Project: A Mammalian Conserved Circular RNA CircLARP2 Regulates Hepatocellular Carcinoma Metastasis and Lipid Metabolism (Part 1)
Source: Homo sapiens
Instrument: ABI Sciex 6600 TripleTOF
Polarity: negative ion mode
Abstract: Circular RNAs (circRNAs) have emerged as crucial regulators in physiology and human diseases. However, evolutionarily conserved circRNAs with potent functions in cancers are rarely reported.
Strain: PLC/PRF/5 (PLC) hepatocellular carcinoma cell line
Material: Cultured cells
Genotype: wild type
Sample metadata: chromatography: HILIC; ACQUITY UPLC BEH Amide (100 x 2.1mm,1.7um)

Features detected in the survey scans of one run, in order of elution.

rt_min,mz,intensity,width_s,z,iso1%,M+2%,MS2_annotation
12.77,1180.798,1.6e6,8,1,70,33,C61H114NO20-
12.79,831.663,1.1e8,8,1,52,14,
12.79,771.641,1.3e7,8,1,52,12,
12.79,860.642,1.2e7,9,1,49,16,C46H90NO8P [M+HCOO]-
12.79,886.658,1.0e7,11,1,49,18,PC 40:2; C48H92NO8P [M+HCOO]-
12.80,780.595,1.9e6,9,1,52,18,C45H84NO7P [M-H]-
12.80,1618.327,1.4e6,7,1,112,63,
12.82,899.651,4.9e6,8,1,52,14,
12.82,844.610,1.4e6,17,1,54,53,PS 40:1; C46H88NO10P [M-H]-
12.84,883.695,2.0e6,10,1,64,22,SM 44:3;O2; C49H95N2O6P [M+HCOO]-
12.88,912.674,2.2e6,14,1,62,19,PC 42:3; C50H94NO8P [M+HCOO]-
12.88,1192.799,1.8e6,7,1,68,27,C62H114NO20-
12.93,925.667,6.8e6,23,1,58,-,
12.96,1166.783,7.4e6,7,1,68,27,C60H112NO20-
12.96,993.655,1.6e6,9,1,54,17,
13.01,1018.745,2.7e6,7,1,57,21,C55H104NO15-
13.01,654.563,1.7e6,6,-,-,-,
13.03,664.591,2.1e7,6,1,45,11,C41H78NO5-
13.03,618.586,3.0e6,6,1,41,-,
13.07,638.576,1.5e7,7,1,44,11,
13.07,922.664,7.1e6,7,1,56,17,
13.07,772.589,6.2e6,13,1,48,14,
13.07,798.605,4.8e6,17,1,48,16,
13.07,844.648,4.8e6,7,1,50,41,
13.07,848.620,3.6e6,8,1,52,18,PE 44:5; C49H88NO8P [M-H]-
13.07,592.570,2.5e6,7,1,41,8,
13.07,742.579,2.0e6,23,-,-,-,C42H82NO7P [M-H]-
13.09,854.676,1.0e8,7,1,55,17,C49H92NO10-
13.09,808.670,2.0e7,7,1,54,15,
13.09,871.662,2.6e6,6,1,53,15,
13.12,927.682,1.5e6,12,1,55,22,
13.14,859.694,1.9e7,9,1,55,16,SM 42:1;O2; C47H95N2O6P [M+HCOO]-
13.14,799.673,2.0e6,9,1,48,15,C46H93N2O6P [M-H]-
13.15,828.661,5.1e7,7,1,54,16,
13.15,690.607,5.1e7,8,1,48,12,C43H80NO5-
13.15,1383.878,1.2e7,7,1,76,34,
13.15,782.655,1.1e7,6,1,54,16,C46H88NO8-
13.15,644.601,6.8e6,6,1,45,13,C42H78NO3-
13.15,896.647,3.2e6,7,1,69,20,
13.15,822.605,3.0e6,8,1,51,-,PE 42:4; C47H86NO8P [M-H]-
13.15,707.597,2.9e6,8,1,43,12,
13.15,680.578,2.9e6,8,1,62,37,
13.15,818.632,2.3e6,9,1,51,36,
13.15,1451.866,2.2e6,9,1,73,36,
13.15,758.595,1.7e6,7,1,44,10,
13.15,804.580,1.5e6,42,1,53,-,PC 34:1; C42H82NO8P [M+HCOO]-
13.17,1337.872,3.2e6,8,1,74,31,
13.17,1030.745,1.8e6,6,1,66,22,
13.19,833.679,7.0e6,8,1,59,19,SM 40:0;O2; C45H93N2O6P [M+HCOO]-
13.20,664.591,1.8e7,7,1,45,11,C41H78NO5-
13.20,618.585,2.5e6,7,1,43,15,C40H76NO3-
13.22,654.563,1.4e6,7,-,-,-,
13.24,871.696,9.7e6,9,1,57,18,
13.24,1004.730,7.9e6,6,1,59,21,C54H102NO15-
13.24,958.724,2.4e6,6,1,69,20,
13.24,1072.717,1.4e6,6,1,58,23,
13.24,939.684,1.4e6,7,1,60,19,
13.33,845.680,4.1e7,9,1,55,15,SM 41:1;O2; C46H93N2O6P [M+HCOO]-
13.33,913.668,5.7e6,9,1,54,17,
13.33,785.658,4.9e6,9,1,50,14,
13.34,830.610,1.5e6,8,1,60,34,C49H86NO7P [M-H]-
13.34,981.655,1.5e6,10,1,57,21,
13.36,1221.825,8.7e6,7,1,73,29,
13.36,1289.813,1.6e6,7,1,67,26,C64H118N2NaO22-
13.38,1175.820,4.0e6,9,1,69,29,
13.38,1206.815,3.8e6,8,1,71,29,C63H116NO20-
13.41,666.607,3.5e6,7,1,52,16,C41H80NO5-
13.41,820.647,1.5e6,12,1,52,16,
13.45,856.691,5.4e6,7,1,54,-,
13.45,640.591,4.2e6,7,1,45,12,C39H78NO5-
13.47,1180.798,8.1e7,7,1,69,27,C61H114NO20-
13.47,1134.793,1.1e7,7,1,67,26,
13.47,1248.786,1.0e7,9,1,71,30,
13.47,1170.770,2.4e6,9,1,73,64,
13.50,710.633,4.4e6,7,1,49,12,C43H84NO6-
13.50,830.676,2.9e6,7,1,53,16,C47H92NO10-
13.50,1316.773,2.0e6,9,1,70,33,
13.52,846.661,3.9e6,8,1,56,19,
13.54,695.597,1.7e6,7,1,47,13,
13.55,678.607,2.1e7,6,1,48,12,C42H80NO5-
13.55,668.579,3.2e6,7,1,55,36,
13.55,632.601,3.0e6,6,1,47,11,C41H78NO3-
13.59,868.692,3.5e6,7,1,57,15,C50H94NO10-
13.63,652.591,8.0e6,8,1,46,11,
13.63,824.582,1.9e6,9,1,52,13,
13.64,756.594,1.0e7,10,1,49,13,
13.66,1044.761,4.3e6,7,1,68,24,C57H106NO15-
13.66,910.664,2.9e6,6,1,55,22,
13.66,832.649,2.2e6,6,1,50,46,
13.68,842.676,2.5e7,7,1,54,16,C48H92NO10-
13.68,796.670,5.2e6,7,1,57,14,C47H90NO8-
13.68,874.703,4.8e6,6,1,53,16,
13.68,828.697,1.5e6,6,1,53,15,
13.68,704.623,1.3e6,7,1,56,12,C44H82NO5-
13.71,1154.720,1.5e6,6,1,60,23,
13.73,1086.732,1.0e7,6,1,63,23,
13.73,1008.717,2.3e6,6,1,57,50,
13.75,1018.745,9.0e7,7,1,63,22,C55H104NO15-
13.75,972.739,2.9e7,7,1,58,20,
13.75,885.710,1.0e7,8,1,58,18,SM 44:2;O2; C49H97N2O6P [M+HCOO]-
13.75,678.607,7.9e6,7,1,46,13,C42H80NO5-
13.75,914.689,7.8e6,9,1,59,18,PC 42:2; C50H96NO8P [M+HCOO]-
13.76,1194.815,1.4e6,7,1,62,27,
13.78,782.610,2.0e6,19,1,55,17,C45H86NO7P [M-H]-
13.83,859.694,2.4e8,9,1,54,17,
13.83,799.673,2.6e7,9,1,52,16,
13.83,1674.390,9.5e6,7,1,110,62,
13.83,888.674,2.7e6,20,1,53,-,PC 40:1; C48H94NO8P [M+HCOO]-
13.87,1742.378,1.4e6,9,1,118,54,
13.90,927.682,1.2e7,13,1,56,17,
13.90,849.665,1.5e6,14,1,53,44,
13.90,989.653,1.5e6,13,1,63,-,
13.94,995.669,2.6e6,9,1,56,18,
13.94,680.623,1.7e6,7,1,48,29,C42H82NO5-
13.95,1194.815,1.9e6,7,1,67,28,
14.06,682.594,8.6e6,8,1,50,38,
14.06,676.628,2.7e6,7,1,56,14,
14.06,826.637,2.6e6,8,1,56,18,PE 42:2; C47H90NO8P [M-H]-
14.06,1032.761,2.0e6,7,1,66,28,C56H106NO15-
14.07,692.623,1.6e8,7,1,50,13,C43H82NO5-
14.07,646.617,2.2e7,7,1,48,11,C42H80NO3-
14.07,709.613,4.1e6,9,1,47,12,
14.07,760.610,3.2e6,8,1,47,14,
14.07,1020.761,2.5e6,7,1,67,23,C55H106NO15-
14.07,1340.246,2.2e6,6,1,106,52,
14.09,882.708,5.6e6,7,1,57,17,C51H96NO10-
14.11,800.621,2.7e6,9,1,61,19,C45H87NO8P-
14.14,666.607,7.4e7,7,1,46,11,C41H80NO5-
14.14,620.601,1.1e7,7,1,44,10,
14.14,850.636,4.3e6,7,1,46,17,PE 44:4; C49H90NO8P [M-H]-
14.14,656.578,3.4e6,8,1,48,34,
14.16,734.594,1.6e6,8,1,47,13,
14.18,856.692,1.5e8,8,1,55,17,C49H94NO10-
14.18,810.686,3.0e7,7,1,53,15,
14.18,924.679,1.0e7,10,1,58,18,
14.18,1668.385,3.1e6,6,1,110,64,
14.19,846.663,5.5e6,9,1,52,42,
14.19,873.677,2.0e6,5,1,53,18,
14.19,718.638,1.9e6,7,1,53,15,C45H84NO5-
14.23,992.666,1.7e6,11,1,70,19,
14.24,861.709,6.5e6,9,1,55,14,SM 42:0;O2; C47H97N2O6P [M+HCOO]-
14.24,1032.760,2.1e6,7,1,64,19,C56H106NO15-
14.26,760.610,2.2e6,8,1,44,-,
14.26,710.615,1.4e6,7,1,25,-,
14.28,682.594,6.5e6,7,-,-,-,
14.35,873.713,5.3e6,11,1,59,17,
14.42,1208.831,2.7e6,8,1,74,31,
14.44,694.638,8.7e6,7,1,49,13,C43H84NO5-
14.44,684.611,2.0e6,6,1,58,40,
14.48,870.708,4.2e6,8,1,57,16,C50H96NO10-
14.49,668.623,6.3e6,7,1,46,12,C41H82NO5-
14.49,658.594,1.5e6,7,1,45,38,
14.51,858.709,3.2e6,6,-,-,-,
14.51,874.693,1.7e6,10,1,64,23,
14.51,848.679,1.4e6,12,1,54,27,C46H94NO7P [M+HCOO]-
14.56,706.639,6.4e6,7,1,53,14,C44H84NO5-
14.56,696.610,2.0e6,7,-,-,-,
14.58,712.650,1.6e6,7,1,52,12,C43H86NO6-
14.64,670.594,6.6e6,9,1,49,36,
14.64,697.613,2.6e6,11,1,45,-,
14.64,784.626,1.8e6,10,1,49,16,C45H88NO7P [M-H]-
14.65,680.623,3.4e7,8,1,48,12,C42H82NO5-
14.65,870.708,4.8e6,8,1,54,16,C50H96NO10-
14.65,634.617,4.7e6,8,1,46,11,C41H80NO3-
14.65,748.610,1.6e6,9,1,52,13,
14.69,1046.777,4.0e6,7,1,63,22,
14.71,942.721,2.9e6,11,1,56,20,PC 44:2; C52H100NO8P [M+HCOO]-
14.80,916.706,5.0e6,10,1,56,18,PC 42:1; C50H98NO8P [M+HCOO]-
14.83,887.727,4.5e6,10,1,55,16,C50H100N2O8P-
15.00,682.639,1.4e6,8,1,46,12,C42H84NO5-
15.03,720.654,7.1e6,6,1,49,14,C45H86NO5-
15.03,710.626,2.1e6,5,-,-,-,
15.05,828.652,3.8e6,8,1,53,14,
15.10,884.723,6.5e6,7,1,64,18,C51H98NO10-
15.10,678.644,3.3e6,8,1,49,11,
15.10,808.616,1.4e6,10,1,57,28,
15.12,694.638,1.7e8,7,1,49,13,C43H84NO5-
15.12,648.632,2.4e7,7,1,46,11,
15.12,711.628,5.5e6,10,1,49,11,
15.12,762.626,4.0e6,9,1,48,13,
15.12,1344.277,3.1e6,7,1,103,47,
15.15,684.610,1.3e7,11,1,46,36,
15.19,242.944,1.5e6,103,1,5,-,
15.21,248.961,1.6e6,100,1,6,-,
15.21,316.949,1.4e6,99,-,-,-,
15.40,708.655,5.5e6,7,1,50,13,C44H86NO5-
15.42,1343.908,2.4e6,10,1,82,37,
15.44,696.654,5.1e6,6,1,50,12,
15.44,686.626,1.8e6,6,1,47,37,
15.51,1369.923,3.5e6,10,1,87,40,
15.56,708.654,5.6e6,7,1,49,13,C44H86NO5-
15.56,698.626,2.3e6,8,1,46,36,
15.62,1395.939,3.0e6,10,1,88,41,
15.65,944.736,1.5e6,10,1,62,20,PC 44:1; C52H102NO8P [M+HCOO]-
15.67,1011.816,2.0e6,9,1,64,23,
15.85,680.659,4.7e6,6,1,47,13,
15.92,722.670,4.4e6,6,1,49,13,C45H88NO5-
15.92,1345.922,3.0e6,9,1,81,39,
15.92,712.641,1.8e6,6,1,54,38,
15.92,1422.955,1.6e6,13,-,-,-,
